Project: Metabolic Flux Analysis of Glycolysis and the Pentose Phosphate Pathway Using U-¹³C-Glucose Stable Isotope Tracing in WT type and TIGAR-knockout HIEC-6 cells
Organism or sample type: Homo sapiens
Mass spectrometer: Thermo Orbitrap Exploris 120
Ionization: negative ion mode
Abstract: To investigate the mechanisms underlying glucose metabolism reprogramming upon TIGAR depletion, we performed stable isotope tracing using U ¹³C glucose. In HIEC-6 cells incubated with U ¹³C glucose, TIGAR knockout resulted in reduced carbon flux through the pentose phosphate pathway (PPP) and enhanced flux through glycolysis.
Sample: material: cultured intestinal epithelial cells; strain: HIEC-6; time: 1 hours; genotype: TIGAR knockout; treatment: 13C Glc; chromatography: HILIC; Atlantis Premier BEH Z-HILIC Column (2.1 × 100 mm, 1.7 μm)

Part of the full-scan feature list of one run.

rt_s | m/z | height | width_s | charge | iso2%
130 | 322.061 | 3.1e5 | 6 | 1 | -
130 | 301.933 | 2.2e5 | 4 | - | -
131 | 159.939 | 1.0e6 | 14 | 1 | -
131 | 142.925 | 8.0e5 | 5 | - | -
131 | 316.987 | 2.5e5 | 7 | 1 | -
131 | 141.017 | 1.6e6 | 2 | - | -
131 | 165.075 | 1.3e6 | 2 | - | -
132 | 136.892 | 3.4e5 | 1 | - | -
132 | 114.949 | 3.6e5 | 11 | - | -
132 | 304.979 | 3.5e5 | 6 | - | -
133 | 168.989 | 4.3e5 | 2 | - | -
133 | 191.984 | 4.1e5 | 2 | - | -
133 | 141.017 | 1.7e6 | 5 | - | -
133 | 170.833 | 5.6e5 | 5 | - | -
133 | 172.830 | 3.1e5 | 5 | - | -
133 | 147.045 | 7.7e5 | 5 | - | -
134 | 194.906 | 1.3e6 | 1 | - | -
134 | 117.929 | 5.9e5 | 3 | - | -
135 | 317.148 | 6.3e5 | 4 | 1 | -
135 | 100.934 | 4.2e5 | 1 | - | -
135 | 412.105 | 3.7e5 | 5 | 1 | -
135 | 120.032 | 2.2e5 | 47 | - | -
135 | 253.145 | 3.1e5 | 6 | - | -
135 | 293.042 | 2.2e5 | 4 | - | -
136 | 160.936 | 1.4e6 | 2 | - | -
136 | 483.178 | 2.8e5 | 4 | 1 | -
136 | 243.062 | 1.2e6 | 3 | 1 | -
136 | 209.155 | 6.5e5 | 6 | 1 | -
136 | 188.046 | 6.0e5 | 2 | 1 | 38
136 | 388.060 | 3.9e5 | 4 | 1 | 33
136 | 293.175 | 3.8e5 | 5 | - | -
136 | 288.077 | 3.6e5 | 5 | - | -
136 | 70.030 | 3.3e5 | 5 | - | -
136 | 265.951 | 3.2e5 | 3 | - | -
136 | 153.031 | 3.1e5 | 3 | - | -
136 | 247.026 | 2.7e5 | 5 | - | -
136 | 240.992 | 2.7e5 | 4 | - | -
136 | 246.028 | 9.3e5 | 5 | 1 | -
136 | 117.929 | 9.0e5 | 5 | - | -
136 | 115.921 | 7.6e5 | 3 | - | -
136 | 530.199 | 4.6e5 | 4 | - | -
136 | 114.934 | 4.3e5 | 21 | - | -
136 | 379.118 | 3.8e5 | 4 | - | -
136 | 381.095 | 3.7e5 | 3 | 1 | -
136 | 265.148 | 3.5e5 | 6 | 1 | -
136 | 160.007 | 2.8e5 | 6 | - | -
136 | 612.202 | 2.7e5 | 4 | - | -
136 | 118.927 | 2.5e5 | 17 | - | -
136 | 202.038 | 2.3e5 | 5 | - | -
136 | 316.890 | 1.8e5 | 5 | 1 | -
136 | 307.047 | 1.4e6 | 6 | - | -
136 | 100.934 | 9.5e5 | 3 | - | -
136 | 215.065 | 8.9e5 | 4 | - | -
136 | 448.196 | 7.5e5 | 3 | - | -
136 | 299.138 | 3.7e5 | 3 | - | -
136 | 263.954 | 2.4e5 | 4 | - | -
136 | 262.952 | 2.4e5 | 4 | - | -
136 | 436.240 | 2.2e5 | 3 | - | -
136 | 450.191 | 2.1e5 | 2 | 1 | -
136 | 355.073 | 2.1e5 | 3 | 1 | 48
137 | 377.123 | 1.1e6 | 4 | - | -
137 | 317.102 | 6.9e5 | 4 | - | -
137 | 531.197 | 6.0e5 | 4 | 1 | -
137 | 306.049 | 5.8e5 | 6 | - | -
137 | 265.037 | 5.2e5 | 5 | 1 | -
137 | 285.977 | 4.2e5 | 4 | - | -
137 | 365.167 | 4.0e5 | 4 | - | -
137 | 222.982 | 3.7e5 | 4 | - | -
137 | 195.906 | 3.5e5 | 5 | 1 | -
137 | 447.170 | 3.2e5 | 4 | 1 | -
137 | 353.078 | 3.0e5 | 4 | - | -
137 | 336.110 | 1.9e5 | 4 | - | -
137 | 146.966 | 6.7e5 | 5 | - | -
137 | 188.046 | 6.1e5 | 3 | 1 | -
137 | 460.123 | 4.1e5 | 5 | - | -
137 | 359.150 | 3.4e5 | 3 | 1 | -
137 | 613.200 | 3.1e5 | 4 | 1 | -
137 | 319.097 | 2.8e5 | 4 | - | -
137 | 684.274 | 2.0e5 | 3 | 1 | -
137 | 202.079 | 7.6e5 | 5 | 1 | -
137 | 203.087 | 4.7e5 | 5 | - | -
137 | 308.045 | 2.7e5 | 5 | - | -
137 | 518.244 | 2.2e5 | 3 | - | -
137 | 168.989 | 4.2e5 | 6 | - | -
137 | 248.024 | 3.2e5 | 5 | - | -
137 | 459.126 | 2.9e5 | 5 | - | -
137 | 298.130 | 2.7e5 | 14 | - | -
137 | 201.071 | 2.2e5 | 5 | - | -
137 | 308.051 | 1.9e5 | 5 | - | -
138 | 272.099 | 2.0e5 | 5 | - | -
138 | 542.126 | 1.9e5 | 6 | 1 | -
140 | 142.925 | 6.1e5 | 2 | - | -
140 | 141.017 | 1.8e6 | 3 | - | -
140 | 164.072 | 5.9e5 | 7 | - | -
140 | 191.984 | 4.1e5 | 8 | 1 | -
141 | 136.892 | 3.7e5 | 3 | - | -
141 | 168.836 | 4.2e5 | 4 | - | -
141 | 211.929 | 2.0e5 | 7 | - | -
142 | 141.017 | 1.8e6 | 2 | - | -
143 | 141.017 | 1.8e6 | 2 | - | -
143 | 172.830 | 3.8e5 | 9 | 1 | 41
143 | 304.979 | 2.9e5 | 7 | - | -
143 | 165.837 | 2.9e5 | 7 | - | -
143 | 132.012 | 6.4e5 | 1 | - | -
143 | 242.078 | 3.2e5 | 3 | 1 | -
143 | 163.840 | 2.8e5 | 5 | - | -
144 | 125.875 | 2.8e5 | 2 | - | -
144 | 214.016 | 5.2e5 | 5 | - | -
145 | 260.883 | 6.5e5 | 8 | - | -
145 | 189.971 | 3.0e5 | 7 | - | -
145 | 248.951 | 2.7e5 | 7 | - | -
145 | 142.925 | 4.8e5 | 6 | - | -
145 | 193.028 | 2.1e5 | 4 | - | -
146 | 100.934 | 2.8e5 | 2 | - | -
146 | 115.050 | 2.1e5 | 4 | - | -
146 | 148.921 | 1.9e5 | 6 | - | -
146 | 287.014 | 6.5e5 | 5 | 1 | 9
146 | 194.906 | 1.8e6 | 6 | - | -
146 | 262.880 | 4.2e5 | 8 | - | -
146 | 127.872 | 1.9e5 | 3 | - | -
146 | 166.018 | 1.1e6 | 4 | 1 | 10
146 | 125.875 | 5.1e5 | 6 | - | -
146 | 321.950 | 2.5e5 | 4 | - | -
147 | 357.926 | 7.4e5 | 4 | - | -
147 | 320.025 | 5.6e5 | 3 | 1 | -
147 | 453.044 | 4.0e5 | 3 | 1 | -
147 | 381.971 | 3.4e5 | 4 | 1 | 16
147 | 359.923 | 3.0e5 | 4 | - | -
147 | 149.919 | 2.1e5 | 6 | - | -
147 | 224.907 | 1.4e6 | 7 | 1 | 36
147 | 380.046 | 1.1e6 | 4 | 1 | 5
147 | 307.047 | 1.0e6 | 5 | - | -
147 | 216.990 | 6.5e5 | 7 | - | -
147 | 209.155 | 6.1e5 | 6 | - | -
147 | 357.998 | 5.2e5 | 3 | - | -
147 | 222.982 | 2.4e5 | 5 | - | -
147 | 201.071 | 2.1e5 | 5 | 1 | -
147 | 275.037 | 2.1e5 | 3 | - | -
147 | 212.090 | 1.5e6 | 5 | 1 | -
147 | 356.001 | 1.5e6 | 3 | - | -
147 | 285.089 | 1.0e6 | 4 | 1 | 6
147 | 100.934 | 9.2e5 | 2 | - | -
147 | 451.119 | 7.7e5 | 3 | 1 | -
147 | 246.028 | 6.3e5 | 5 | 1 | 47
147 | 168.989 | 4.2e5 | 9 | - | -
147 | 203.086 | 3.8e5 | 5 | - | -
147 | 306.049 | 3.7e5 | 6 | - | -
147 | 215.065 | 3.3e5 | 4 | - | -
147 | 288.077 | 2.6e5 | 5 | - | -
147 | 285.977 | 2.5e5 | 4 | - | -
147 | 293.175 | 2.4e5 | 6 | 1 | -
147 | 531.197 | 2.3e5 | 2 | 1 | -
147 | 460.123 | 2.2e5 | 4 | - | -
147 | 338.995 | 2.1e5 | 3 | - | -
147 | 263.954 | 2.1e5 | 3 | - | -
147 | 355.003 | 1.8e5 | 3 | - | -
147 | 283.164 | 1.7e6 | 3 | 1 | -
147 | 377.123 | 5.3e5 | 4 | - | -
147 | 265.037 | 4.1e5 | 4 | - | -
147 | 146.966 | 4.0e5 | 10 | - | -
147 | 188.046 | 3.5e5 | 5 | - | -
147 | 253.145 | 2.9e5 | 6 | 1 | -
147 | 218.077 | 2.7e5 | 4 | - | -
148 | 258.958 | 1.6e6 | 4 | 1 | 67
148 | 354.076 | 1.4e6 | 3 | 1 | 30
148 | 236.060 | 9.6e5 | 3 | 1 | 9
148 | 449.194 | 7.9e5 | 3 | - | -
148 | 317.102 | 5.2e5 | 3 | 1 | 41
148 | 247.026 | 2.4e5 | 5 | - | -
148 | 316.890 | 2.0e5 | 7 | - | -
148 | 262.953 | 1.8e5 | 4 | - | -
148 | 100.934 | 9.7e5 | 2 | - | -
148 | 115.921 | 7.3e5 | 2 | - | -
148 | 215.067 | 5.0e5 | 5 | 1 | -
148 | 208.056 | 3.4e5 | 2 | - | -
148 | 448.196 | 2.8e5 | 3 | - | -
148 | 174.088 | 2.6e5 | 5 | - | -
148 | 94.981 | 2.3e5 | 3 | - | -
148 | 265.951 | 2.1e5 | 4 | - | -
148 | 353.078 | 2.1e5 | 3 | - | -
148 | 202.079 | 7.5e5 | 5 | - | -
148 | 171.078 | 5.2e5 | 5 | 1 | -
148 | 157.037 | 4.2e5 | 2 | - | -
148 | 283.003 | 3.1e5 | 5 | - | -
148 | 522.189 | 3.0e5 | 2 | 1 | -
149 | 117.929 | 6.9e5 | 8 | - | -
149 | 116.051 | 3.6e5 | 3 | - | -
149 | 427.071 | 3.5e5 | 3 | 1 | 27
149 | 428.996 | 2.1e5 | 3 | - | -
149 | 159.939 | 5.8e5 | 2 | - | -
149 | 356.159 | 5.0e5 | 3 | 1 | -
149 | 390.097 | 2.1e5 | 3 | - | -
149 | 236.953 | 2.0e5 | 7 | - | -
149 | 136.892 | 5.0e5 | 8 | - | -
149 | 225.065 | 4.0e5 | 4 | 1 | -
149 | 159.093 | 3.6e5 | 3 | 1 | -
149 | 331.954 | 3.2e5 | 4 | 1 | 55
149 | 358.084 | 3.1e5 | 3 | - | -
149 | 132.012 | 1.3e6 | 2 | - | -
149 | 429.154 | 3.3e5 | 3 | 1 | -
149 | 319.023 | 2.3e5 | 3 | - | -
150 | 141.017 | 1.4e6 | 3 | - | -
150 | 261.041 | 2.9e5 | 4 | 1 | 45
150 | 307.068 | 2.0e5 | 4 | - | -
150 | 134.895 | 1.5e6 | 4 | - | -
150 | 159.939 | 6.4e5 | 2 | - | -
150 | 131.091 | 1.0e6 | 2 | - | -
150 | 285.085 | 4.6e5 | 4 | - | -
150 | 191.984 | 3.9e5 | 8 | - | -
151 | 168.836 | 4.6e5 | 2 | - | -
151 | 170.833 | 7.0e5 | 4 | 1 | 20
152 | 142.925 | 4.1e5 | 5 | - | -
152 | 85.004 | 3.2e5 | 26 | - | -
152 | 116.972 | 2.6e5 | 4 | - | -
153 | 147.068 | 3.9e5 | 1 | - | -
153 | 256.059 | 3.2e5 | 3 | 1 | 38
153 | 353.102 | 2.3e5 | 2 | - | -
153 | 399.161 | 2.1e5 | 2 | 1 | -
154 | 141.017 | 1.9e6 | 4 | - | -
154 | 132.012 | 1.2e6 | 2 | - | -
154 | 217.109 | 8.5e5 | 2 | 1 | -
154 | 147.068 | 5.5e5 | 1 | 1 | -
154 | 171.078 | 3.9e5 | 2 | 1 | -
154 | 215.067 | 3.5e5 | 3 | 1 | -
154 | 289.131 | 1.8e6 | 2 | 1 | -
154 | 263.097 | 1.2e6 | 2 | 1 | 5
154 | 233.087 | 1.1e6 | 2 | 1 | 5
154 | 100.934 | 8.7e5 | 3 | - | -
154 | 153.067 | 8.6e5 | 2 | 1 | -
154 | 115.921 | 3.6e5 | 3 | - | -
154 | 168.989 | 3.5e5 | 4 | - | -
154 | 425.194 | 2.0e5 | 2 | - | -
154 | 257.104 | 1.9e5 | 2 | 1 | -
154 | 238.095 | 5.1e5 | 2 | - | -
154 | 145.053 | 4.0e5 | 2 | - | -
154 | 143.046 | 3.8e5 | 2 | - | -
155 | 228.099 | 4.8e5 | 2 | 1 | -
155 | 233.078 | 3.6e5 | 2 | 1 | 15
155 | 274.071 | 2.7e5 | 3 | - | -
155 | 269.055 | 1.9e5 | 3 | - | -
155 | 255.110 | 8.5e5 | 2 | 1 | -
155 | 357.062 | 2.8e5 | 5 | 1 | -
156 | 168.836 | 3.9e5 | 1 | - | -
156 | 136.892 | 4.1e5 | 2 | - | -
156 | 146.966 | 3.8e5 | 1 | - | -
156 | 304.979 | 2.8e5 | 6 | - | -
156 | 317.977 | 2.2e5 | 10 | - | -
157 | 152.002 | 3.2e5 | 1 | - | -
157 | 194.906 | 1.2e6 | 2 | - | -
158 | 172.830 | 4.6e5 | 12 | - | -
158 | 190.986 | 2.3e5 | 11 | - | -
158 | 170.833 | 9.0e5 | 12 | - | -
158 | 159.939 | 5.6e5 | 3 | 1 | -
158 | 191.984 | 4.8e5 | 7 | - | -
158 | 211.929 | 3.1e5 | 9 | - | -
158 | 165.837 | 3.1e5 | 2 | - | -
158 | 481.983 | 1.9e5 | 8 | - | -
158 | 116.972 | 3.9e5 | 6 | - | -
158 | 142.925 | 3.5e5 | 2 | - | -
158 | 168.989 | 3.3e5 | 4 | - | -
158 | 143.991 | 1.9e5 | 5 | - | -
159 | 163.840 | 3.1e5 | 5 | - | -
159 | 168.836 | 5.8e5 | 7 | - | -
159 | 165.837 | 3.1e5 | 2 | - | -
159 | 282.084 | 4.5e5 | 3 | 1 | -
159 | 174.829 | 2.1e5 | 6 | - | -
159 | 159.939 | 5.7e5 | 2 | - | -
159 | 142.925 | 3.6e5 | 1 | - | -
160 | 115.921 | 2.0e5 | 1 | - | -
160 | 100.934 | 3.8e5 | 1 | - | -
160 | 159.939 | 5.8e5 | 2 | - | -
160 | 136.892 | 4.8e5 | 1 | - | -
161 | 151.061 | 4.5e5 | 4 | - | -
161 | 156.078 | 2.4e5 | 3 | - | -
161 | 258.949 | 2.2e5 | 4 | - | -
161 | 326.001 | 2.1e5 | 5 | - | -
161 | 206.002 | 6.5e5 | 5 | 1 | 36
161 | 263.985 | 6.0e5 | 5 | 1 | 4
161 | 136.892 | 5.8e5 | 2 | - | -
161 | 128.035 | 5.2e5 | 4 | 1 | -
161 | 283.908 | 5.2e5 | 3 | - | -
161 | 209.155 | 4.3e5 | 8 | - | -
161 | 100.040 | 4.2e5 | 3 | - | -
161 | 281.911 | 4.0e5 | 4 | 1 | -
161 | 280.909 | 4.0e5 | 4 | - | -
161 | 146.966 | 3.9e5 | 5 | - | -
161 | 303.934 | 3.4e5 | 4 | - | -
161 | 335.051 | 2.3e5 | 2 | - | -
161 | 415.030 | 2.1e5 | 3 | - | -
162 | 230.047 | 1.7e6 | 4 | 1 | -
162 | 414.033 | 1.5e6 | 3 | 1 | 8
162 | 233.021 | 1.4e6 | 3 | 1 | 5
162 | 204.088 | 1.2e6 | 3 | 1 | -
162 | 325.004 | 9.7e5 | 5 | - | -
162 | 100.934 | 9.4e5 | 2 | - | -
162 | 503.063 | 9.1e5 | 2 | 1 | 16
162 | 115.921 | 6.4e5 | 3 | - | -
162 | 413.036 | 4.8e5 | 4 | - | -
162 | 324.006 | 4.3e5 | 5 | - | -
162 | 388.991 | 3.3e5 | 3 | - | -
162 | 353.014 | 3.2e5 | 3 | - | -
162 | 264.982 | 2.9e5 | 5 | 1 | -
162 | 417.008 | 2.8e5 | 2 | - | -
162 | 496.036 | 2.4e5 | 4 | - | -
162 | 585.066 | 2.4e5 | 2 | 1 | -
162 | 285.905 | 2.2e5 | 3 | - | -
162 | 495.039 | 2.1e5 | 4 | - | -
162 | 390.987 | 1.9e5 | 4 | 1 | 73
162 | 402.007 | 1.8e5 | 2 | - | -
162 | 207.098 | 1.1e6 | 3 | 1 | -
162 | 215.023 | 3.5e5 | 3 | - | -
162 | 282.993 | 3.4e5 | 5 | - | -
162 | 502.066 | 2.7e5 | 2 | - | -
162 | 401.080 | 2.2e5 | 3 | - | -
162 | 584.069 | 1.9e5 | 3 | - | -
162 | 176.084 | 1.9e5 | 3 | - | -
162 | 240.938 | 4.4e5 | 4 | - | -
162 | 238.913 | 4.0e5 | 11 | - | -
162 | 265.980 | 3.1e5 | 5 | - | -
162 | 298.130 | 2.5e5 | 5 | - | -
162 | 293.175 | 2.1e5 | 5 | 1 | -
162 | 306.033 | 2.0e5 | 5 | - | -
162 | 136.892 | 4.7e5 | 2 | - | -
163 | 300.959 | 3.8e5 | 6 | 1 | 42
163 | 141.017 | 1.8e6 | 2 | - | -
163 | 142.925 | 3.7e5 | 6 | - | -
163 | 236.953 | 1.9e5 | 12 | - | -
163 | 134.895 | 1.7e6 | 9 | - | -
163 | 159.939 | 6.1e5 | 5 | - | -
164 | 168.989 | 3.6e5 | 3 | - | -
164 | 168.836 | 5.6e5 | 2 | - | -
164 | 114.949 | 2.7e5 | 4 | - | -
165 | 88.040 | 4.1e5 | 1 | - | -
165 | 191.984 | 4.8e5 | 2 | - | -
165 | 141.017 | 1.9e6 | 7 | - | -
165 | 117.929 | 4.9e5 | 5 | - | -
165 | 211.929 | 2.4e5 | 2 | - | -
166 | 92.034 | 1.8e6 | 1 | - | -
166 | 168.836 | 5.2e5 | 4 | - | -
166 | 146.966 | 3.2e5 | 8 | - | -
166 | 88.040 | 1.7e6 | 2 | 1 | -
166 | 80.917 | 3.9e5 | 1 | - | -
166 | 78.919 | 3.7e5 | 1 | - | -
167 | 318.029 | 1.7e6 | 3 | 1 | 3
167 | 160.936 | 4.0e5 | 1 | - | -
167 | 146.082 | 2.8e5 | 2 | - | -
167 | 219.107 | 8.8e5 | 3 | 1 | -
167 | 136.892 | 4.9e5 | 7 | - | -
167 | 174.957 | 3.5e5 | 8 | - | -
167 | 186.045 | 3.2e5 | 1 | - | -
167 | 192.066 | 3.0e5 | 1 | - | -
167 | 171.947 | 3.1e5 | 8 | - | -
168 | 130.087 | 1.0e6 | 10 | - | -
168 | 178.844 | 6.2e5 | 2 | - | -
168 | 174.038 | 3.6e5 | 8 | - | -
168 | 115.021 | 2.5e5 | 5 | - | -
168 | 218.778 | 1.9e5 | 4 | - | -
168 | 91.031 | 6.5e5 | 4 | 1 | 7
168 | 214.783 | 5.8e5 | 3 | 1 | 86
168 | 165.894 | 2.2e5 | 2 | - | -
168 | 174.002 | 2.2e5 | 7 | - | -
168 | 204.048 | 1.4e6 | 5 | - | -
168 | 80.917 | 1.2e6 | 2 | - | -
168 | 186.046 | 8.8e5 | 3 | 1 | 32
168 | 201.038 | 6.8e5 | 5 | 1 | 6
168 | 180.842 | 6.8e5 | 3 | - | -
168 | 262.728 | 2.4e5 | 2 | - | -
169 | 189.056 | 1.6e6 | 3 | 1 | 15
169 | 78.919 | 1.1e6 | 3 | - | -
169 | 192.066 | 8.0e5 | 3 | - | -
169 | 178.844 | 6.4e5 | 3 | - | -
169 | 260.730 | 3.6e5 | 2 | - | -
169 | 258.733 | 3.1e5 | 2 | - | -
169 | 120.032 | 1.9e5 | 9 | - | -
169 | 149.993 | 1.8e5 | 8 | - | -
169 | 90.028 | 8.2e5 | 1 | - | -
169 | 207.058 | 7.3e5 | 5 | - | -
169 | 100.934 | 4.3e5 | 6 | - | -
169 | 212.786 | 3.6e5 | 3 | - | -
169 | 246.978 | 3.1e5 | 4 | - | -
169 | 173.963 | 2.1e5 | 4 | - | -
169 | 118.031 | 1.8e5 | 5 | - | -
169 | 80.917 | 1.1e6 | 2 | - | -
169 | 237.986 | 3.5e5 | 4 | - | -
169 | 130.051 | 3.1e5 | 5 | - | -
169 | 241.994 | 2.4e5 | 4 | - | -
169 | 90.028 | 6.5e5 | 1 | - | -
169 | 238.984 | 4.7e5 | 4 | - | -
169 | 208.973 | 4.6e5 | 8 | - | -
169 | 90.019 | 1.8e5 | 5 | - | -
170 | 207.975 | 3.0e5 | 9 | - | -
170 | 171.028 | 2.9e5 | 10 | - | -
170 | 177.012 | 2.5e5 | 7 | - | -
170 | 168.989 | 3.6e5 | 6 | - | -
170 | 204.965 | 2.8e5 | 9 | 1 | 11
171 | 194.906 | 1.3e6 | 5 | - | -
171 | 205.963 | 4.4e5 | 10 | 1 | -
171 | 280.084 | 1.8e5 | 6 | - | -
172 | 168.990 | 2.8e5 | 2 | - | -
173 | 160.935 | 6.8e5 | 5 | - | -
